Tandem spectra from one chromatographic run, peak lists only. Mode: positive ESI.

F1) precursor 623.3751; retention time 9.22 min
ms2 = [(162.0482,195),(177.0950,198),(189.1259,198),(195.1068,261),(237.0786,207),(257.1036,218),(283.1091,204),(298.1650,360),(355.1635,224),(391.2567,201),(508.2827,224),(562.3658,396),(621.3643,394),(623.3744,1000)]

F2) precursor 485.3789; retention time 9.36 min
ms2 = [(108.9796,132),(128.0677,128),(175.0272,124),(181.0830,147),(184.8973,134),(242.8515,122),(325.9432,132),(357.2086,122),(404.0770,136),(415.2868,126),(425.2877,126),(436.3540,147),(483.3645,122),(485.3801,1000)]

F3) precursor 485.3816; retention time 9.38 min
ms2 = [(91.9583,108),(113.0956,126),(150.1338,106),(159.0458,125),(163.1458,120),(176.0648,125),(178.9038,104),(184.8879,106),(279.0364,112),(319.9982,163),(347.1136,130),(427.3026,130),(447.2844,108),(485.3795,1000)]

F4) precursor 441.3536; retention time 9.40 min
ms2 = [(137.1288,110),(139.0514,91),(156.0812,95),(158.0194,77),(161.1308,84),(234.9851,95),(237.1109,84),(283.2560,81),(303.2359,98),(317.2833,82),(322.9992,93),(399.2357,88),(437.2964,129),(441.3526,1000)]

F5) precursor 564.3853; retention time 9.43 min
ms2 = [(258.1355,857),(259.1346,235),(325.2492,270),(370.2579,556),(392.2314,622),(393.2491,246),(452.2624,476),(482.3838,476),(483.3854,376),(504.3648,646),(505.3748,349),(525.3046,265),(561.3323,296),(564.3826,1000)]

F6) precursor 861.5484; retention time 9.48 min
ms2 = [(415.1759,1000),(416.1805,210),(471.2388,775),(472.2374,315),(527.2997,826),(528.3015,373),(529.3118,220),(563.2272,225),(582.2424,193),(619.2913,225),(620.3022,185),(637.2979,183),(675.3505,157),(731.4167,261)]

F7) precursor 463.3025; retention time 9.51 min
ms2 = [(81.0693,256),(113.0596,248),(119.0881,252),(132.0782,248),(141.0542,626),(183.0584,271),(291.0003,263),(322.3174,286),(351.1814,939),(352.1831,298),(353.1915,477),(405.2942,416),(424.3327,244),(463.3060,1000)]

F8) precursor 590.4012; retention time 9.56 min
ms2 = [(133.0883,113),(199.1801,116),(284.1201,130),(310.3073,161),(311.2894,111),(366.1520,151),(391.2790,116),(419.2361,130),(422.2171,213),(458.3888,122),(478.2789,321),(587.4830,164),(588.5421,180),(590.4038,1000)]

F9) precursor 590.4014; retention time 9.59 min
ms2 = [(177.0883,104),(184.8888,143),(193.1145,96),(201.0868,75),(221.1116,106),(278.1707,71),(312.2964,106),(355.0062,74),(478.2781,268),(479.2902,125),(534.3374,92),(587.5530,87),(588.5508,87),(590.4017,1000)]

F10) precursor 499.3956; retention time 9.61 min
ms2 = [(108.0456,67),(178.9036,69),(179.0635,93),(196.9838,90),(201.0671,74),(221.1767,67),(223.0996,66),(254.1478,78),(301.1110,72),(343.2432,66),(371.1725,65),(462.2446,72),(497.4105,112),(499.3961,1000)]

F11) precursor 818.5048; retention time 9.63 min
ms2 = [(275.1321,65),(304.1995,61),(336.1172,64),(392.2172,83),(477.3423,69),(577.5709,64),(639.4268,60),(646.4406,60),(757.5064,111),(758.4788,165),(815.1752,62),(815.4987,74),(816.4928,86),(818.5025,1000)]

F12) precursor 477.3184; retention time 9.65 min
ms2 = [(87.0909,114),(107.0868,122),(153.0565,120),(181.1657,115),(211.1360,122),(244.8006,124),(262.2192,110),(311.2955,319),(333.2292,115),(365.1948,483),(365.8715,120),(417.2900,117),(418.2651,114),(477.3181,1000)]

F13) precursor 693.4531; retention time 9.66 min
ms2 = [(211.0907,94),(242.2815,73),(274.1400,87),(329.0078,85),(437.2191,131),(450.7848,74),(489.9235,73),(505.3441,142),(551.4988,264),(552.4979,126),(690.4384,140),(690.5271,78),(691.4331,270),(693.4543,1000)]

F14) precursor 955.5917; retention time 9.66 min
ms2 = [(258.1660,93),(261.1740,83),(361.1678,98),(432.2148,96),(444.2539,93),(481.4680,81),(483.2843,101),(544.7133,93),(560.4332,101),(581.1445,94),(593.4097,83),(711.2771,98),(953.5557,143),(955.5904,1000)]

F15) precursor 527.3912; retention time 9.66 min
ms2 = [(179.0766,106),(184.8893,160),(191.1268,103),(193.0527,92),(194.0622,103),(194.1176,133),(204.1058,103),(207.1188,92),(212.0746,94),(271.9293,101),(289.0603,96),(387.2599,96),(525.2824,188),(527.3892,1000)]

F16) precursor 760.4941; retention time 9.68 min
ms2 = [(154.1056,65),(183.0676,70),(291.3053,70),(305.0938,72),(306.1646,73),(362.1521,96),(588.3418,72),(700.4763,126),(701.4988,67),(712.6930,73),(757.5070,386),(758.0175,220),(758.5015,303),(760.4927,1000)]

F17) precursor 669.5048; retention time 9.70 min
ms2 = [(86.0968,525),(87.0448,327),(132.1039,1000),(237.1340,377),(280.1546,830),(335.1888,520),(373.3048,336),(438.2909,440),(463.3030,413),(465.3483,435),(560.3141,395),(568.4184,408),(568.4955,341),(666.4194,413)]

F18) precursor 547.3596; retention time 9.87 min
ms2 = [(109.0978,122),(140.0659,113),(157.0825,852),(172.0051,132),(191.1432,113),(234.1570,157),(301.1402,186),(324.1420,241),(352.3963,118),(413.2662,1000),(414.2668,199),(436.2578,166),(474.2845,154),(540.4440,132)]

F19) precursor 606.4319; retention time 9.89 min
ms2 = [(189.1394,331),(216.1374,209),(235.1373,318),(258.1505,416),(276.1602,1000),(322.1660,234),(323.1653,167),(336.1794,441),(364.1777,197),(434.2885,203),(435.2921,257),(494.3155,404),(604.4036,364),(606.4341,747)]

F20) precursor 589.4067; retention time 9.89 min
ms2 = [(190.1188,119),(199.1293,1000),(200.1658,151),(201.1312,75),(226.1217,80),(286.1401,116),(304.1531,119),(310.3060,104),(378.2246,109),(406.2251,75),(413.2658,172),(436.2825,84),(459.3215,91),(460.3258,88)]

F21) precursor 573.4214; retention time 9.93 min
ms2 = [(177.0882,146),(193.1198,84),(241.0701,85),(247.1060,230),(248.1270,192),(288.1227,83),(331.1658,91),(331.2339,214),(359.2310,119),(460.2700,102),(461.2956,318),(462.2961,139),(512.3718,117),(573.4220,1000)]

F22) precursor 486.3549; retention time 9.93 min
ms2 = [(132.0714,94),(136.1228,82),(163.0899,109),(195.0799,121),(210.1539,94),(236.1386,87),(317.1233,84),(321.1215,91),(374.2292,528),(375.2355,273),(376.2488,84),(377.1834,93),(484.3539,106),(486.3555,1000)]

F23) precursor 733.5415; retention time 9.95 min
ms2 = [(97.0735,66),(117.0930,82),(135.0072,63),(137.0545,68),(175.1375,73),(184.0751,66),(221.1352,62),(228.1128,61),(265.1310,73),(288.1921,84),(360.2166,66),(447.3097,61),(572.3829,74),(733.5436,1000)]

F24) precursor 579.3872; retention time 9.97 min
ms2 = [(82.9434,54),(195.0940,45),(269.8716,42),(282.2784,45),(285.2138,46),(304.1267,42),(465.2473,119),(466.2438,43),(467.2597,107),(468.2740,70),(518.3889,63),(561.5452,43),(577.3699,518),(579.3859,1000)]

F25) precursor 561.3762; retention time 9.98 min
ms2 = [(122.9899,127),(156.8947,118),(159.1261,134),(192.0948,115),(209.1171,215),(237.1129,279),(237.2215,118),(431.3934,127),(449.2538,118),(451.2552,161),(521.3136,132),(559.3825,411),(559.5067,173),(561.3760,1000)]

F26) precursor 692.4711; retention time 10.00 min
ms2 = [(87.0452,116),(211.0616,129),(228.0819,100),(284.1492,118),(340.2122,99),(498.3461,253),(520.3301,150),(551.4979,102),(610.4649,155),(632.4459,378),(633.4507,225),(689.5172,669),(690.5228,368),(692.4708,1000)]

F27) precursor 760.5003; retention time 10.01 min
ms2 = [(87.0465,118),(263.1011,167),(293.1700,160),(294.1755,118),(323.1106,159),(399.2007,133),(591.3531,154),(699.4635,160),(700.4827,155),(701.4562,163),(702.4806,146),(758.3101,126),(758.4830,281),(760.4956,1000)]

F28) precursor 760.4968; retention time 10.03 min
ms2 = [(263.0834,149),(265.1052,213),(283.1176,268),(293.1747,226),(294.1730,134),(362.1546,216),(644.4509,120),(672.9518,134),(700.4741,126),(703.4285,202),(757.0186,160),(757.5473,123),(758.4874,121),(760.4947,1000)]

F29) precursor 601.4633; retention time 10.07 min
ms2 = [(133.1014,60),(224.1013,61),(288.1924,73),(322.1667,81),(391.7326,64),(421.2552,111),(422.2608,136),(434.2929,92),(434.3626,59),(541.0593,59),(546.1577,64),(582.2762,59),(598.3937,70),(601.4650,1000)]

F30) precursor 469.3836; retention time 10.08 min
ms2 = [(116.0511,49),(123.9882,57),(148.9402,47),(151.1097,48),(153.0587,49),(195.1327,47),(199.0650,50),(224.0983,46),(230.2495,48),(337.2294,48),(355.0773,49),(416.2065,56),(466.5583,57),(469.3851,1000)]

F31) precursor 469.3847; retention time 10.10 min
ms2 = [(125.1329,21),(161.1382,24),(227.2006,21),(228.2325,20),(305.2259,25),(314.8445,26),(356.1902,21),(385.1967,18),(399.2513,28),(432.4251,20),(441.2041,21),(454.1926,18),(467.0945,21),(469.3862,1000)]

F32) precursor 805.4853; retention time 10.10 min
ms2 = [(205.1235,137),(415.1753,1000),(416.1789,215),(471.2365,813),(472.2382,236),(527.2997,724),(528.3016,207),(563.2234,366),(581.2401,193),(582.2433,181),(620.2857,132),(675.3506,207),(676.3563,180),(731.4141,176)]

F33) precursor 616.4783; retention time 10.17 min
ms2 = [(139.0750,440),(169.0485,434),(177.0856,591),(213.0762,1000),(214.0887,384),(305.2057,415),(345.2195,396),(374.2196,428),(375.2548,421),(391.2254,453),(415.3149,384),(446.3391,484),(588.4545,503),(616.4788,755)]

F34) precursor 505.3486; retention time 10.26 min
ms2 = [(158.1194,265),(169.0458,341),(184.8945,466),(209.1176,261),(275.8203,246),(393.2246,473),(394.2388,333),(395.2355,549),(399.2306,341),(399.2835,227),(457.2807,254),(458.2668,295),(503.2822,402),(505.3430,1000)]

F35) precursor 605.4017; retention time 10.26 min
ms2 = [(217.1221,170),(225.0730,250),(233.1288,194),(234.1084,134),(308.1523,105),(381.1478,109),(434.2860,123),(493.2777,185),(493.3218,121),(495.2714,250),(551.3231,232),(602.4341,182),(603.4071,200),(605.4047,1000)]

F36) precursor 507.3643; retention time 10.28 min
ms2 = [(140.0682,64),(165.0555,66),(199.1349,70),(228.8908,70),(328.9824,64),(395.2411,249),(395.2814,78),(396.2447,66),(396.2701,97),(400.2531,70),(417.7324,70),(468.1953,78),(505.3415,107),(507.3651,1000)]

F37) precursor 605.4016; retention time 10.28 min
ms2 = [(197.0728,90),(225.0744,135),(322.1667,107),(433.2475,116),(493.2769,332),(494.2849,173),(496.2762,86),(545.3829,175),(546.3798,143),(547.3948,124),(551.3459,98),(602.4350,463),(603.4433,245),(605.4033,1000)]

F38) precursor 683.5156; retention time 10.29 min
ms2 = [(251.0930,149),(280.1512,142),(288.1215,247),(290.1353,214),(306.1331,180),(308.1487,1000),(309.1514,215),(364.2066,192),(514.3152,144),(519.3687,293),(574.3348,208),(576.3535,169),(626.4347,156),(628.4511,275)]

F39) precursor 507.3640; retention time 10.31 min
ms2 = [(119.0099,129),(229.0683,136),(282.2754,132),(393.2245,156),(394.2168,287),(395.2385,407),(395.2679,160),(399.2515,156),(405.8124,194),(463.3002,141),(468.3588,134),(505.3481,607),(505.4446,158),(507.3630,1000)]

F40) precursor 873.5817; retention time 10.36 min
ms2 = [(229.1412,112),(242.2913,137),(321.2874,126),(329.3043,122),(341.1843,112),(391.1928,139),(518.3679,119),(577.3613,120),(587.5467,122),(706.5716,128),(813.5615,406),(866.3445,117),(871.5942,147),(873.5850,1000)]

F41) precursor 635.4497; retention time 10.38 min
ms2 = [(150.1731,78),(190.9047,83),(283.2668,102),(353.1888,70),(363.1696,229),(419.2309,90),(475.2997,77),(506.3359,128),(521.3090,175),(523.3248,321),(598.7839,72),(632.4535,91),(633.4344,366),(635.4488,1000)]

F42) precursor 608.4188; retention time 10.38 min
ms2 = [(180.0467,111),(209.0767,157),(225.0753,543),(226.0763,125),(227.0924,248),(290.1909,106),(493.2788,183),(495.2911,335),(496.2949,125),(545.3796,214),(547.3904,121),(605.4045,753),(606.4068,595),(608.4210,1000)]

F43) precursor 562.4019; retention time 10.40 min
ms2 = [(281.2994,215),(282.2798,722),(299.3049,304),(307.1043,180),(309.3240,343),(310.3120,1000),(327.3343,192),(363.1709,598),(364.1782,190),(419.2333,367),(475.2962,201),(559.3799,215),(559.5146,221),(560.5128,306)]

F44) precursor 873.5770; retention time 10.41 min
ms2 = [(132.1027,134),(197.1206,132),(198.8520,125),(252.9418,150),(255.1559,123),(388.2458,125),(407.9022,132),(655.4153,189),(680.4449,134),(705.5423,121),(810.5784,125),(813.5472,233),(814.5507,356),(873.5729,1000)]

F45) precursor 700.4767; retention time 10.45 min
ms2 = [(95.0860,131),(107.9650,111),(118.0854,122),(142.0943,111),(175.1375,131),(177.0844,111),(222.1118,122),(264.1199,133),(320.1461,290),(321.1549,138),(640.4518,180),(698.4493,276),(698.5156,235),(700.4772,1000)]

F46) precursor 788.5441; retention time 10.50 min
ms2 = [(207.1332,216),(260.1632,166),(397.2249,166),(421.2549,157),(676.4168,150),(685.1407,169),(705.5405,171),(727.5159,199),(762.4969,204),(785.5013,810),(786.0137,855),(786.5175,661),(787.0267,255),(788.5432,1000)]

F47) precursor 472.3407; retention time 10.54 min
ms2 = [(120.0858,120),(129.0709,159),(158.0932,331),(171.0781,155),(175.0347,133),(220.0572,296),(314.2109,247),(332.2197,1000),(333.2166,150),(360.2156,631),(418.4110,127),(427.2733,122),(447.2838,137),(469.3142,140)]

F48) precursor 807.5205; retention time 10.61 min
ms2 = [(87.0446,189),(131.0340,111),(247.8239,121),(251.1806,111),(275.9567,128),(277.1616,110),(312.1068,121),(379.2162,142),(463.2813,116),(679.5272,144),(705.5307,139),(760.7146,116),(805.5179,221),(807.5190,1000)]

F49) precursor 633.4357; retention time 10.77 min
ms2 = [(118.0857,164),(176.1122,137),(179.1006,139),(204.1909,137),(208.1241,170),(209.1061,144),(249.1587,135),(277.1036,137),(346.0402,142),(347.2579,150),(409.1876,142),(631.3948,290),(631.5140,261),(633.4325,1000)]

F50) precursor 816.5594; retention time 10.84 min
ms2 = [(99.0817,83),(110.8553,85),(206.1389,71),(244.1752,80),(250.3057,90),(293.1693,143),(294.1671,77),(367.2649,78),(756.5197,80),(757.5400,113),(761.5187,162),(814.5372,263),(815.0380,149),(816.5598,1000)]

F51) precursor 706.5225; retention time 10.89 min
ms2 = [(251.0990,178),(280.1536,142),(306.1355,133),(307.1469,145),(334.1213,145),(393.2777,122),(482.2701,218),(483.2769,204),(594.3986,620),(595.4079,125),(637.4559,128),(646.4825,124),(702.4868,125),(706.5235,1000)]

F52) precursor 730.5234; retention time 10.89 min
ms2 = [(115.0767,79),(157.1264,139),(176.0624,93),(215.1635,136),(221.0470,84),(255.0839,153),(295.1252,79),(295.1867,82),(305.1712,103),(618.3846,88),(650.9396,113),(674.4898,147),(728.5027,315),(730.5204,1000)]

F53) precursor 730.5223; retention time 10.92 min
ms2 = [(87.0465,71),(237.0704,97),(255.0861,102),(261.1808,61),(353.2296,61),(417.1321,63),(442.2790,71),(458.7937,60),(477.2208,67),(618.3886,176),(673.4744,79),(698.4532,61),(728.5067,130),(730.5217,1000)]

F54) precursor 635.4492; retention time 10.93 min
ms2 = [(196.1756,39),(313.1797,110),(409.1827,75),(411.2023,81),(414.2787,34),(447.2329,44),(521.3083,91),(522.3091,35),(523.3248,78),(524.3223,79),(525.3423,48),(574.2077,35),(633.4314,729),(635.4483,1000)]

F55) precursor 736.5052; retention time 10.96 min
ms2 = [(195.1020,231),(200.1241,144),(237.0766,137),(239.0916,477),(257.1018,255),(279.0844,146),(511.2502,130),(623.3788,139),(624.4142,181),(675.4925,291),(733.4888,1000),(733.5593,234),(734.5121,641),(736.5076,903)]

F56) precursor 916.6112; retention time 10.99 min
ms2 = [(204.0573,116),(312.1624,122),(312.8231,120),(478.0538,133),(634.4234,116),(691.9833,112),(795.5244,122),(796.6013,125),(855.6786,122),(873.7299,116),(912.6428,145),(913.6334,137),(914.6176,110),(916.6122,1000)]

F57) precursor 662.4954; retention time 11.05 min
ms2 = [(109.1040,97),(145.1053,93),(249.2184,107),(320.8590,102),(336.2384,132),(342.2161,99),(363.2184,96),(394.2073,102),(448.3865,107),(478.3065,118),(510.5645,163),(511.5685,148),(531.4517,96),(662.4932,1000)]

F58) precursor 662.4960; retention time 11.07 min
ms2 = [(90.9792,79),(105.0086,67),(136.0603,67),(153.1522,72),(174.0108,66),(177.1427,83),(295.2992,89),(420.3080,168),(421.2936,88),(510.5742,95),(511.5508,68),(550.3688,198),(551.3754,122),(662.4958,1000)]

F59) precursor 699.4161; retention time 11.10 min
ms2 = [(118.0838,67),(126.0131,75),(186.1226,69),(187.0867,75),(226.9505,86),(227.9899,83),(493.0620,74),(538.8193,72),(589.3053,69),(615.0028,75),(645.3680,160),(661.4533,65),(697.4371,70),(699.4156,1000)]

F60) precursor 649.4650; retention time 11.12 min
ms2 = [(139.0771,43),(211.0601,62),(213.0741,164),(214.0788,45),(304.1535,61),(322.1626,45),(406.2361,48),(423.1969,45),(425.2133,40),(535.3234,76),(537.3390,151),(589.4496,40),(647.4486,353),(649.4654,1000)]

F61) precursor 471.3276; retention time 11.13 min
ms2 = [(87.9167,146),(107.9652,151),(175.0320,151),(199.1242,151),(230.9683,135),(232.9817,135),(233.9264,138),(237.1512,164),(270.2409,138),(289.3380,158),(313.0807,140),(383.4246,140),(453.3851,135),(471.3282,1000)]

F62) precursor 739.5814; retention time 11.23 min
ms2 = [(118.0860,275),(251.0935,396),(262.1516,287),(288.1257,290),(306.1316,237),(308.1498,1000),(309.1572,295),(630.4092,252),(682.4866,312),(684.5076,264),(735.4406,330),(736.4515,559),(736.4907,353),(737.4594,237)]

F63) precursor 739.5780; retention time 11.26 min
ms2 = [(158.9634,160),(164.0081,185),(269.0991,150),(305.1670,134),(308.1472,1000),(309.1520,175),(324.1490,142),(366.7704,134),(419.2362,135),(469.4452,129),(630.3958,218),(682.4946,195),(684.5109,134),(736.4614,296)]

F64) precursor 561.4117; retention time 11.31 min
ms2 = [(175.0325,227),(259.1704,160),(282.2809,182),(318.8155,177),(337.1668,179),(356.9307,155),(438.0292,160),(449.2835,580),(515.3215,275),(516.3086,203),(538.3260,182),(559.3776,441),(559.5192,1000),(561.4146,580)]

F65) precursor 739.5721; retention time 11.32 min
ms2 = [(251.0908,462),(262.1437,193),(269.1031,155),(278.8376,139),(290.1391,188),(308.1521,1000),(308.2174,157),(309.1496,343),(576.4231,200),(631.3973,187),(682.5050,169),(684.5088,260),(735.4722,294),(736.4402,155)]

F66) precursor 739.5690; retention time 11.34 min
ms2 = [(251.0902,286),(269.1043,135),(288.1306,139),(308.1495,1000),(309.1537,141),(313.0428,137),(325.1480,137),(419.2352,133),(575.4288,402),(684.5187,202),(736.4561,135),(736.5084,171),(737.5045,187),(739.5632,479)]

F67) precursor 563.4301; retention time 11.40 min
ms2 = [(64.8882,235),(176.0597,151),(195.1746,164),(211.9794,164),(323.9509,220),(327.3378,156),(354.8718,167),(449.3516,212),(451.3058,384),(516.3307,238),(561.3260,1000),(561.4127,299),(561.5508,169),(563.4297,622)]

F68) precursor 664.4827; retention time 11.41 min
ms2 = [(176.0703,119),(209.0821,130),(225.0756,325),(226.0797,179),(227.0926,120),(377.1927,175),(549.3414,128),(551.3557,123),(601.4500,208),(602.4506,218),(603.4579,191),(661.4634,1000),(662.4678,703),(664.4781,287)]

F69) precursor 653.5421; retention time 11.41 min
ms2 = [(190.1205,337),(192.1536,240),(216.0976,230),(264.1257,1000),(265.1269,353),(278.3265,213),(282.1320,353),(320.8526,240),(410.1096,230),(432.2375,320),(544.3636,727),(545.3677,257),(546.3724,330),(650.4687,343)]

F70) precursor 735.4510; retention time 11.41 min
ms2 = [(90.9793,309),(228.9635,269),(294.9477,336),(308.1524,287),(326.1547,301),(345.1813,426),(363.1870,453),(381.2084,309),(454.6685,296),(458.3254,282),(624.4800,287),(733.4042,390),(733.5410,292),(735.4517,1000)]

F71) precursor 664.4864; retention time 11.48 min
ms2 = [(176.0660,190),(209.0779,192),(225.0744,790),(226.9547,188),(227.0952,425),(437.2145,365),(491.3314,187),(506.3737,181),(549.3309,202),(551.3542,246),(601.4498,217),(661.4621,619),(662.4635,715),(664.4817,1000)]

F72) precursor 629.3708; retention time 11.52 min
ms2 = [(90.9790,137),(96.9854,102),(147.1165,73),(152.9185,73),(158.9650,127),(191.9522,104),(337.8466,74),(368.8243,70),(561.3280,79),(585.3790,107),(591.0199,137),(625.2991,74),(626.9207,76),(629.3707,1000)]

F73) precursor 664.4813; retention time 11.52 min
ms2 = [(132.9821,235),(194.0151,150),(223.0935,143),(226.9477,313),(295.1924,161),(316.8729,154),(357.3246,174),(496.1916,154),(498.3180,145),(511.5631,168),(661.4620,1000),(662.3527,163),(662.4664,669),(664.4861,575)]

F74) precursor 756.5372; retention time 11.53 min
ms2 = [(178.1203,144),(194.1315,156),(209.1119,168),(216.9240,156),(218.9177,224),(219.1384,149),(264.1219,171),(356.1194,192),(420.8875,144),(552.3026,156),(584.4463,142),(633.4882,144),(662.0168,156),(756.5341,1000)]

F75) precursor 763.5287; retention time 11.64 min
ms2 = [(118.0924,105),(123.1221,139),(235.8853,109),(256.9252,118),(342.7130,110),(389.2815,103),(619.3734,101),(623.3989,112),(679.4496,109),(681.4617,134),(759.5912,163),(761.5219,183),(761.5833,119),(763.5307,1000)]

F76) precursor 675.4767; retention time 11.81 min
ms2 = [(121.1121,184),(163.1155,208),(193.1165,161),(235.1380,152),(240.0930,211),(265.1906,202),(322.2409,205),(406.4302,149),(450.9374,222),(474.3156,363),(593.5074,170),(614.4778,152),(672.9399,158),(675.4805,1000)]

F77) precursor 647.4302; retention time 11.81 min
ms2 = [(89.9790,50),(130.1572,62),(166.1815,73),(468.6652,54),(473.2771,60),(474.3199,67),(498.3731,58),(607.2775,56),(608.4200,1000),(609.4243,375),(610.4283,103),(626.4288,87),(644.9684,51),(647.4331,155)]

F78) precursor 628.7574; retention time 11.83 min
ms2 = [(186.1250,109),(215.1515,110),(226.9564,115),(331.2289,107),(380.2383,116),(433.1449,95),(438.2862,106),(474.3102,96),(530.3745,365),(586.4338,1000),(587.4422,230),(587.4915,127),(590.8068,109),(628.7550,103)]

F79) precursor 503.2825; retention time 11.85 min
ms2 = [(138.0381,119),(162.0566,202),(175.8483,127),(181.9529,121),(307.1077,117),(389.2453,119),(393.0551,117),(399.2384,154),(411.2727,117),(457.2707,131),(458.2584,135),(458.2840,170),(501.2875,139),(503.2790,1000)]

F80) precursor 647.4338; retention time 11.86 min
ms2 = [(226.9503,108),(323.9464,138),(377.8733,108),(423.8489,109),(520.5182,131),(608.4155,1000),(608.5056,127),(609.4172,562),(610.4409,129),(623.4355,133),(627.4426,106),(645.5029,208),(645.5777,117),(647.4282,384)]

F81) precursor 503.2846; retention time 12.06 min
ms2 = [(134.0159,116),(141.1269,127),(176.0624,153),(176.0861,231),(183.0626,147),(252.8896,127),(267.1191,134),(296.9072,131),(457.2866,302),(458.2783,188),(466.8509,138),(484.2469,140),(501.4602,134),(503.2787,1000)]

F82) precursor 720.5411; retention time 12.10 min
ms2 = [(175.1322,81),(176.0706,90),(186.1311,84),(278.1380,188),(322.3933,81),(324.1434,136),(365.2205,84),(392.2741,89),(496.2854,113),(549.4124,90),(608.4180,436),(609.4141,91),(610.4185,94),(720.5413,1000)]

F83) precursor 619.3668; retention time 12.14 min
ms2 = [(96.9248,149),(163.0012,116),(176.0781,161),(199.1241,118),(329.2462,125),(351.0026,129),(357.1898,137),(365.9518,122),(461.3648,127),(515.3259,125),(559.4978,143),(573.3546,116),(574.1219,133),(619.3732,1000)]

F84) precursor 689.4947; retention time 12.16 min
ms2 = [(175.0406,86),(216.9203,114),(225.9382,86),(282.3136,87),(324.1510,76),(346.0257,146),(396.0964,75),(466.2536,104),(468.0281,80),(577.3695,161),(633.4584,79),(686.4308,145),(687.3433,76),(689.4985,1000)]

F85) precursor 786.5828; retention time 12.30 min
ms2 = [(162.0480,165),(260.1597,141),(390.3800,149),(412.3098,176),(495.3813,152),(506.2898,189),(543.8693,163),(564.3883,156),(618.4216,198),(672.4301,174),(674.4519,246),(677.4345,141),(784.5569,198),(786.5809,1000)]

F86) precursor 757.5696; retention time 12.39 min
ms2 = [(87.0446,111),(120.9633,133),(158.9656,111),(216.9281,131),(226.9454,146),(238.1254,109),(284.9149,199),(314.8486,117),(420.8821,178),(474.4235,158),(629.0134,117),(690.5132,113),(691.5044,297),(757.5680,1000)]

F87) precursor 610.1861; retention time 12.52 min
ms2 = [(149.0462,370),(167.0565,334),(221.0829,271),(239.0931,704),(240.0995,307),(270.9762,233),(281.0498,349),(285.0087,545),(299.0633,393),(300.0650,192),(344.9720,173),(355.0719,1000),(356.0721,503),(357.0669,279)]

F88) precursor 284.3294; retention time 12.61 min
ms2 = [(86.0625,99),(144.0774,80),(145.9230,78),(146.0633,222),(147.0675,183),(174.0586,74),(175.0605,238),(176.0677,153),(184.0751,114),(186.0560,1000),(187.0593,91),(188.0704,152),(202.0851,74),(203.0931,85)]

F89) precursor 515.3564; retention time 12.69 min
ms2 = [(124.1147,117),(153.0566,146),(158.9619,107),(176.0658,181),(183.1032,169),(184.8883,109),(256.2631,136),(283.2643,113),(304.9806,115),(315.1951,126),(466.1517,120),(469.3209,175),(513.4057,140),(515.3564,1000)]

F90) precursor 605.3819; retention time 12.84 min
ms2 = [(161.0194,135),(221.0755,118),(251.0066,101),(299.0645,116),(392.2235,126),(469.2274,121),(485.9965,133),(535.1138,126),(535.6566,111),(537.3931,1000),(538.3918,307),(562.3866,106),(588.3730,150),(603.4077,454)]

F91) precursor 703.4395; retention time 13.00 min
ms2 = [(191.1258,161),(224.9489,147),(287.1432,232),(322.1673,354),(434.2894,210),(439.1966,210),(495.2631,883),(551.3210,984),(607.3803,1000),(608.3839,232),(663.4467,654),(669.9391,155),(699.3838,161),(701.4064,763)]

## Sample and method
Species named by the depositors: Homo sapiens
Instrument: maXis
Preparation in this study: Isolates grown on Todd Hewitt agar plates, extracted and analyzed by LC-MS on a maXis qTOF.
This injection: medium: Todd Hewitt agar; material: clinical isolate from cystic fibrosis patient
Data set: CF Strains Todd Hewitt Agar
Repository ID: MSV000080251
